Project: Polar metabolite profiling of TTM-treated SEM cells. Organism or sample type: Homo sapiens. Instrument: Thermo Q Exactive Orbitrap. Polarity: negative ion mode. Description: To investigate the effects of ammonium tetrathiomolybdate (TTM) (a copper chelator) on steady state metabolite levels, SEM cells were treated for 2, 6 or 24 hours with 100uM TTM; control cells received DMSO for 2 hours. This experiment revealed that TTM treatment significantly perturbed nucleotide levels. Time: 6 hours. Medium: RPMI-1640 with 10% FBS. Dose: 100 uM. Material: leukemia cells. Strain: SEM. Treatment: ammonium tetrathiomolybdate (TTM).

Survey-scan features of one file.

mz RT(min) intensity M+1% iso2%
151.040 6.67 3.9e5 - -
155.046 6.69 2.8e6 - -
157.123 6.69 1.4e6 - -
249.061 6.69 1.3e6 - -
156.030 6.69 1.2e6 - -
204.051 6.69 1.0e6 - -
375.056 6.69 5.7e5 - -
167.035 6.69 3.9e5 - -
110.024 6.69 3.8e5 - -
243.014 6.69 3.0e5 - -
203.019 6.71 2.3e6 - -
289.037 6.71 1.6e6 - -
122.024 6.71 5.4e5 - -
112.040 6.71 5.2e5 - -
225.040 6.71 4.0e5 - -
111.045 6.71 3.7e5 - -
432.046 6.71 3.3e5 - -
407.098 6.71 2.6e5 - -
198.040 6.73 1.5e6 - -
172.030 6.73 1.0e6 - -
319.047 6.73 9.9e5 - -
202.040 6.73 8.9e5 - -
505.063 6.73 7.3e5 - -
301.037 6.73 5.9e5 - -
169.014 6.73 4.8e5 - -
169.098 6.73 3.5e5 - -
303.052 6.73 3.3e5 - -
363.037 6.75 2.9e6 13 -
289.056 6.75 2.6e6 - -
463.053 6.75 2.5e6 19 -
419.063 6.75 2.1e6 - -
333.027 6.75 1.8e6 - -
347.042 6.75 1.1e6 - -
437.073 6.75 9.5e5 - -
362.041 6.75 7.7e5 - -
554.983 6.75 5.1e5 - -
361.041 6.75 4.5e5 - -
332.042 6.75 4.3e5 - -
100.040 6.75 4.2e5 - -
196.025 6.75 3.5e5 - -
335.089 6.75 3.1e5 - -
417.048 6.75 3.0e5 - -
247.026 6.77 3.3e6 - -
277.037 6.77 2.3e6 - -
349.058 6.77 2.3e6 - -
361.057 6.77 1.6e6 - -
244.014 6.77 1.4e6 - -
126.905 6.77 1.4e6 - -
556.981 6.77 1.3e6 34 -
433.043 6.77 1.2e6 - -
387.820 6.77 1.2e6 - -
376.057 6.77 1.0e6 - -
304.048 6.77 9.4e5 - -
172.991 6.77 8.0e5 - -
192.980 6.77 7.6e5 - -
355.051 6.77 7.2e5 - -
191.056 6.77 7.0e5 - -
332.030 6.77 6.5e5 - -
389.819 6.77 5.3e5 - -
397.062 6.77 5.3e5 - -
431.063 6.77 4.7e5 - -
381.969 6.77 4.4e5 - -
215.837 6.77 4.4e5 - -
178.982 6.77 3.6e5 - -
408.095 6.77 3.4e5 - -
255.050 6.77 3.1e5 - -
375.037 6.77 2.9e5 - -
306.035 6.77 2.9e5 - -
330.015 6.79 2.9e6 - -
72.993 6.79 1.3e6 - -
132.030 6.79 9.4e5 - -
401.052 6.79 7.5e5 - -
163.013 6.79 7.4e5 - -
462.056 6.79 5.6e5 - -
134.046 6.79 5.0e5 - -
304.067 6.79 4.5e5 - -
239.019 6.79 4.0e5 - -
410.093 6.79 3.9e5 - -
398.093 6.79 3.5e5 - -
387.037 6.79 3.1e5 - -
246.042 6.79 2.7e5 - -
71.014 6.81 2.1e6 - -
161.002 6.81 4.2e5 - -
197.045 6.81 3.7e5 - -
376.069 6.81 3.2e5 - -
276.053 6.83 2.9e6 - -
354.067 6.83 1.8e6 - -
171.066 6.83 1.5e6 - -
409.062 6.83 7.6e5 - -
304.035 6.83 6.2e5 - -
360.064 6.83 5.7e5 - -
348.062 6.83 5.6e5 - -
439.072 6.83 5.5e5 - -
231.031 6.83 4.1e5 - -
392.099 6.83 3.8e5 - -
213.051 6.83 3.7e5 - -
112.985 6.83 3.2e5 - -
94.030 6.83 2.7e5 - -
379.104 6.83 2.6e5 - -
227.201 6.83 2.5e5 - -
111.020 6.83 2.3e5 - -
116.071 6.85 2.8e6 - -
305.032 6.85 2.7e6 - -
275.056 6.85 8.1e5 - -
393.094 6.85 7.2e5 - -
86.025 6.85 3.9e5 - -
350.090 6.85 3.5e5 - -
464.085 6.85 3.1e5 - -
378.085 6.85 3.0e5 - -
425.056 6.85 3.0e5 - -
350.061 6.85 2.8e5 - -
122.085 6.86 2.7e6 - -
309.082 6.86 1.6e6 - -
241.035 6.86 4.7e5 - -
186.040 6.86 4.3e5 - -
170.046 6.86 4.2e5 - -
151.026 6.86 3.3e5 - -
135.945 6.86 2.6e5 - -
83.014 6.86 2.5e5 - -
270.072 6.88 2.6e6 13 19
189.040 6.88 1.9e6 - -
161.045 6.88 1.4e6 - -
144.030 6.88 1.2e6 - -
364.069 6.88 9.6e5 - -
361.022 6.88 8.4e5 - -
380.100 6.88 7.9e5 - -
246.029 6.88 7.5e5 - -
240.062 6.88 6.3e5 - -
246.061 6.88 5.7e5 - -
394.080 6.88 5.6e5 - -
127.076 6.88 5.5e5 - -
126.019 6.88 4.4e5 - -
171.102 6.88 4.2e5 - -
317.031 6.88 4.1e5 - -
130.051 6.88 3.0e5 - -
99.045 6.88 2.8e5 - -
307.066 6.90 3.3e6 14 -
131.035 6.90 3.1e6 - -
174.040 6.90 7.5e5 - -
214.035 6.90 6.8e5 - -
441.088 6.90 6.3e5 - -
145.050 6.90 3.9e5 - -
273.025 6.90 3.9e5 - -
154.051 6.90 3.5e5 - -
336.074 6.92 1.8e6 20 -
221.066 6.92 1.4e6 - -
381.084 6.92 5.7e5 - -
140.035 6.92 5.2e5 - -
320.079 6.92 4.4e5 - -
280.103 6.92 4.0e5 - -
453.088 6.92 2.3e5 - -
236.077 6.92 2.3e5 - -
300.072 6.94 5.1e5 - -
296.475 6.94 3.8e5 - -
365.009 6.94 3.7e5 - -
313.020 6.96 1.2e6 - -
124.040 6.96 6.0e5 - -
387.056 6.96 5.0e5 - -
142.051 6.96 4.9e5 - -
263.077 6.96 3.0e5 - -
393.048 6.96 2.8e5 - -
284.077 6.96 2.5e5 - -
593.958 6.98 1.2e6 28 -
351.073 6.98 1.1e6 - -
254.066 6.98 6.7e5 - -
343.067 6.98 5.9e5 - -
211.024 6.98 4.6e5 - -
433.098 6.98 3.9e5 - -
202.072 6.98 3.8e5 - -
372.970 6.98 3.6e5 - -
365.090 6.98 3.2e5 - -
260.077 6.98 3.1e5 - -
439.035 6.98 2.9e5 - -
475.001 6.98 2.8e5 - -
294.993 6.98 2.7e5 - -
359.061 7.00 3.3e6 - -
152.995 7.00 2.4e6 - -
166.054 7.00 2.0e6 - -
391.052 7.00 5.6e5 - -
350.079 7.00 5.5e5 - -
220.082 7.00 4.5e5 - -
302.051 7.00 3.7e5 - -
153.030 7.00 3.4e5 - -
312.072 7.00 3.4e5 - -
148.994 7.00 3.2e5 - -
436.077 7.00 3.1e5 - -
290.068 7.00 3.0e5 - -
275.076 7.00 3.0e5 - -
248.049 7.00 2.8e5 - -
293.087 7.00 2.7e5 - -
267.061 7.00 2.6e5 - -
402.103 7.00 2.5e5 - -
341.051 7.00 2.3e5 - -
172.061 7.00 2.2e5 - -
200.056 7.02 5.2e5 - -
318.082 7.02 4.4e5 - -
282.061 7.02 2.6e5 - -
394.937 7.04 3.2e6 - -
394.943 7.04 2.5e6 - -
335.042 7.04 2.1e6 - -
122.991 7.04 1.7e6 - -
275.979 7.04 1.6e6 - -
273.976 7.04 1.5e6 - -
303.974 7.04 1.5e6 - -
365.052 7.04 1.2e6 - -
394.999 7.04 1.1e6 - -
812.921 7.04 1.1e6 - -
98.743 7.04 9.6e5 - -
187.097 7.04 6.4e5 - -
151.981 7.04 6.2e5 - -
334.046 7.04 6.1e5 - -
308.990 7.04 5.9e5 - -
625.949 7.04 4.5e5 - -
332.070 7.04 4.1e5 - -
548.966 7.04 3.4e5 - -
393.104 7.04 3.1e5 - -
302.088 7.04 2.9e5 - -
294.179 7.04 2.9e5 - -
268.046 7.04 2.7e5 - -
344.098 7.04 2.3e5 - -
363.056 7.06 1.2e6 - -
237.124 7.06 7.6e5 - -
243.014 7.06 6.9e5 - -
397.025 7.06 6.8e5 - -
262.056 7.06 5.0e5 - -
334.077 7.06 4.9e5 - -
345.046 7.06 4.8e5 - -
272.041 7.06 4.4e5 - -
346.077 7.06 4.0e5 - -
253.035 7.06 3.8e5 - -
460.899 7.06 3.7e5 - -
223.024 7.06 2.6e5 - -
401.072 7.06 2.6e5 - -
367.990 7.06 2.5e5 - -
342.083 7.06 2.5e5 - -
175.013 7.06 2.2e5 - -
307.047 7.08 2.9e6 11 -
215.019 7.08 2.8e6 12 -
377.072 7.08 1.1e6 - -
445.098 7.08 8.6e5 - -
257.030 7.08 5.8e5 - -
458.901 7.08 5.6e5 - -
233.066 7.08 4.7e5 - -
303.035 7.08 4.3e5 - -
285.024 7.08 4.1e5 - -
216.051 7.08 3.8e5 - -
109.040 7.08 3.7e5 - -
173.045 7.08 3.7e5 - -
371.062 7.08 3.1e5 - -
315.035 7.08 3.1e5 - -
236.049 7.08 2.8e5 - -
239.140 7.08 2.5e5 - -
226.035 7.08 2.5e5 - -
285.061 7.08 2.3e5 - -
348.093 7.08 2.0e5 - -
213.040 7.10 3.2e6 9 -
196.978 7.10 2.5e6 - -
120.070 7.10 1.7e6 - -
220.046 7.10 1.1e6 - -
363.093 7.10 9.2e5 - -
221.030 7.10 8.8e5 - -
172.958 7.10 8.0e5 - -
286.919 7.10 7.8e5 - -
391.088 7.10 6.9e5 - -
227.067 7.10 5.7e5 - -
181.014 7.10 4.6e5 - -
298.002 7.10 4.4e5 - -
232.082 7.10 3.9e5 - -
160.061 7.10 3.7e5 - -
330.083 7.10 3.5e5 - -
405.084 7.10 3.2e5 - -
290.051 7.10 2.9e5 - -
95.014 7.10 2.8e5 - -
295.885 7.10 2.8e5 - -
292.067 7.10 2.7e5 - -
150.002 7.10 2.7e5 - -
157.014 7.10 2.5e5 - -
175.024 7.11 1.5e6 - -
303.072 7.11 1.3e6 - -
113.024 7.11 7.5e5 - -
343.030 7.11 5.8e5 - -
403.068 7.11 3.0e5 - -
238.035 7.11 2.3e5 - -
143.035 7.13 9.1e5 - -
299.040 7.13 7.6e5 - -
245.038 7.13 7.0e5 - -
141.019 7.13 5.8e5 - -
133.014 7.13 4.7e5 - -
81.046 7.13 3.0e5 - -
289.028 7.15 3.5e6 17 -
247.045 7.15 3.0e6 - -
349.077 7.15 2.1e6 - -
288.072 7.15 1.9e6 - -
125.024 7.15 1.6e6 - -
229.035 7.15 1.6e6 - -
242.028 7.15 1.6e6 19 -
293.068 7.15 1.1e6 - -
155.035 7.15 8.6e5 - -
222.061 7.15 6.7e5 - -
137.024 7.15 5.3e5 - -
320.068 7.15 4.6e5 - -
201.051 7.15 4.4e5 - -
248.077 7.15 3.8e5 - -
388.088 7.15 3.5e5 - -
328.067 7.15 3.0e5 - -
360.093 7.15 2.4e5 - -
185.986 7.15 2.3e5 - -
249.042 7.17 3.2e6 - -
263.057 7.17 1.6e6 - -
269.029 7.17 1.3e6 - -
321.063 7.17 1.2e6 - -
228.062 7.17 1.2e6 - -
375.073 7.17 7.0e5 - -
248.045 7.17 6.6e5 - -
331.047 7.17 5.0e5 - -
264.072 7.17 5.0e5 - -
278.040 7.17 4.6e5 - -
100.985 7.17 4.2e5 - -
323.078 7.17 3.8e5 - -
109.029 7.17 3.6e5 - -
286.970 7.17 3.6e5 - -
345.082 7.17 3.6e5 - -
389.052 7.17 3.3e5 - -
333.063 7.17 3.2e5 - -
227.201 7.17 2.6e5 - -
301.037 7.19 6.0e5 - -
151.061 7.19 5.0e5 - -
156.078 7.19 4.8e5 - -
376.057 7.19 4.3e5 - -
236.077 7.19 3.4e5 - -
96.977 7.19 3.3e5 - -
178.043 7.19 2.9e5 - -
305.067 7.21 5.6e5 - -
128.010 7.21 3.8e5 - -
249.025 7.21 3.7e5 - -
219.042 7.23 2.1e6 - -
276.040 7.23 1.5e6 - -
208.993 7.23 1.0e6 - -
406.067 7.23 5.5e5 - -
245.077 7.25 1.3e6 - -
259.977 7.27 2.3e6 - -
229.986 7.27 1.9e6 - -
311.007 7.27 8.1e5 - -
185.056 7.33 9.6e5 - -
164.986 7.33 5.4e5 - -
219.042 7.35 3.3e6 - -
72.993 7.35 3.0e6 - -
254.005 7.35 3.0e6 - -
180.066 7.35 2.1e6 - -
255.006 7.35 1.1e6 - -
261.025 7.35 5.4e5 - -
118.004 7.35 4.0e5 - -
227.201 7.35 3.6e5 - -
211.045 7.36 3.6e6 - -
149.045 7.36 1.8e6 - -
146.975 7.36 1.3e6 - -
215.067 7.36 1.3e6 - -
316.106 7.36 5.0e5 - -
139.999 7.36 3.5e5 - -
127.003 7.38 2.0e6 - -
131.015 7.38 1.7e6 - -
219.017 7.38 1.4e6 - -
101.005 7.38 1.2e6 - -
218.046 7.38 6.7e5 - -
130.018 7.38 4.7e5 - -
168.030 7.38 4.4e5 - -
91.731 7.38 3.0e5 - -
254.998 7.40 2.2e6 - -
190.093 7.40 2.2e6 - -
318.044 7.40 1.1e6 - -
353.072 7.40 7.6e5 - -
397.007 7.40 5.7e5 - -
156.030 7.40 5.1e5 - -
254.000 7.42 1.4e6 - -
296.062 7.42 1.0e6 - -
426.034 7.42 9.5e5 - -
110.991 7.42 4.3e5 - -
105.002 7.42 4.3e5 - -
449.073 7.44 7.4e5 - -
354.067 7.44 4.2e5 - -
199.170 7.44 4.0e5 - -
251.077 7.44 3.0e5 - -
171.066 7.44 2.8e5 - -
219.013 7.46 6.8e5 - -
189.016 7.46 4.4e5 - -
93.034 7.46 4.4e5 - -
136.040 7.46 4.0e5 - -
248.077 7.46 3.1e5 - -
351.093 7.46 3.1e5 - -
187.072 7.48 2.1e6 - -
292.066 7.48 1.9e6 - -
400.036 7.48 6.3e5 - -
345.082 7.48 4.8e5 - -
338.018 7.48 3.7e5 - -
287.040 7.50 1.7e6 - -
401.123 7.50 9.0e5 - -
251.040 7.50 8.6e5 - -
319.047 7.50 7.4e5 - -
296.012 7.50 6.4e5 - -
129.092 7.50 4.7e5 - -
